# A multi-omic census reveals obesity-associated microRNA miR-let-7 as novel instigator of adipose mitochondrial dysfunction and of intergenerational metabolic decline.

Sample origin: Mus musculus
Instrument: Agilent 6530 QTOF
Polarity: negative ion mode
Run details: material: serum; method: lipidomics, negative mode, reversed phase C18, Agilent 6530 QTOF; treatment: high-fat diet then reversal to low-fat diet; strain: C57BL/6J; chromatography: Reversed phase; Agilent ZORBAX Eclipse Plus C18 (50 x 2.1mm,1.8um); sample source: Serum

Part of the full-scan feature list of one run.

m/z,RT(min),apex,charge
401.133,10.07,1.2e3,-
171.135,10.07,1.1e3,-
449.000,10.08,2.3e3,-
219.005,10.08,1.4e3,-
675.025,10.08,1.2e3,-
1020.886,10.09,2.0e3,1
146.969,10.09,1.2e3,-
469.197,10.09,1.2e3,-
225.022,10.10,1.7e3,-
220.999,10.10,1.7e3,-
783.017,10.10,1.2e3,-
1080.933,10.10,1.2e3,-
375.171,10.10,1.2e3,-
288.012,10.11,2.0e3,-
716.037,10.11,1.7e3,-
240.094,10.11,1.4e3,-
529.024,10.11,1.3e3,-
160.058,10.11,1.3e3,-
1046.902,10.12,1.6e3,-
961.038,10.13,1.2e3,-
792.856,10.13,1.2e3,-
792.024,10.13,1.1e3,-
155.001,10.14,2.7e3,-
438.965,10.14,1.7e3,-
337.233,10.14,1.3e3,-
472.004,10.14,1.2e3,-
299.143,10.15,1.5e3,-
219.008,10.15,1.5e3,-
421.160,10.15,1.3e3,-
159.076,10.15,2.0e3,-
367.002,10.15,1.3e3,-
1046.913,10.15,1.3e3,1
745.010,10.15,1.2e3,-
276.991,10.16,2.6e3,-
217.120,10.17,2.7e3,-
197.961,10.17,1.5e3,-
181.069,10.17,1.3e3,-
423.128,10.18,1.4e3,-
687.005,10.19,1.3e3,-
421.153,10.19,1.3e3,-
464.135,10.19,1.3e3,-
478.991,10.19,1.1e3,-
279.229,10.19,1.9e3,-
225.993,10.19,1.2e3,-
311.167,10.20,1.3e3,-
745.006,10.20,1.2e3,-
777.008,10.21,1.5e3,-
227.200,10.21,1.2e3,-
155.000,10.22,2.8e3,-
482.149,10.22,1.6e3,-
240.979,10.22,1.5e3,-
471.019,10.23,1.1e3,-
242.064,10.23,1.1e3,-
179.056,10.24,1.9e3,-
523.003,10.24,1.5e3,-
297.085,10.24,1.4e3,-
529.017,10.24,1.4e3,-
795.758,10.24,1.1e3,-
150.998,10.24,1.6e3,-
421.155,10.24,1.5e3,-
383.171,10.24,1.5e3,-
139.006,10.24,1.1e3,-
155.003,10.25,3.0e3,-
613.005,10.25,2.5e3,-
101.018,10.25,1.6e3,-
581.024,10.25,1.2e3,-
202.032,10.25,1.2e3,-
219.002,10.25,1.2e3,-
113.988,10.26,2.0e3,-
794.758,10.26,1.9e3,-
340.123,10.26,1.7e3,-
859.008,10.26,1.4e3,-
160.059,10.26,1.2e3,-
814.990,10.26,1.1e3,-
560.990,10.27,1.8e3,-
499.033,10.27,1.7e3,-
892.828,10.27,1.6e3,1
225.996,10.27,1.3e3,-
504.129,10.27,1.2e3,-
307.028,10.28,1.6e3,-
240.097,10.28,1.4e3,-
838.783,10.28,1.3e3,-
366.999,10.29,1.2e3,-
768.995,10.29,1.1e3,-
553.024,10.29,1.3e3,-
611.022,10.29,1.2e3,-
381.224,10.29,1.2e3,-
302.998,10.30,1.3e3,-
274.961,10.30,1.2e3,-
440.997,10.31,1.8e3,-
499.166,10.31,1.3e3,-
181.064,10.31,1.2e3,-
288.011,10.33,2.0e3,-
219.006,10.33,1.8e3,-
142.116,10.33,1.2e3,-
643.217,10.33,1.1e3,-
98.939,10.34,1.6e3,-
347.146,10.34,1.2e3,-
918.850,10.34,1.2e3,-
908.991,10.34,1.2e3,-
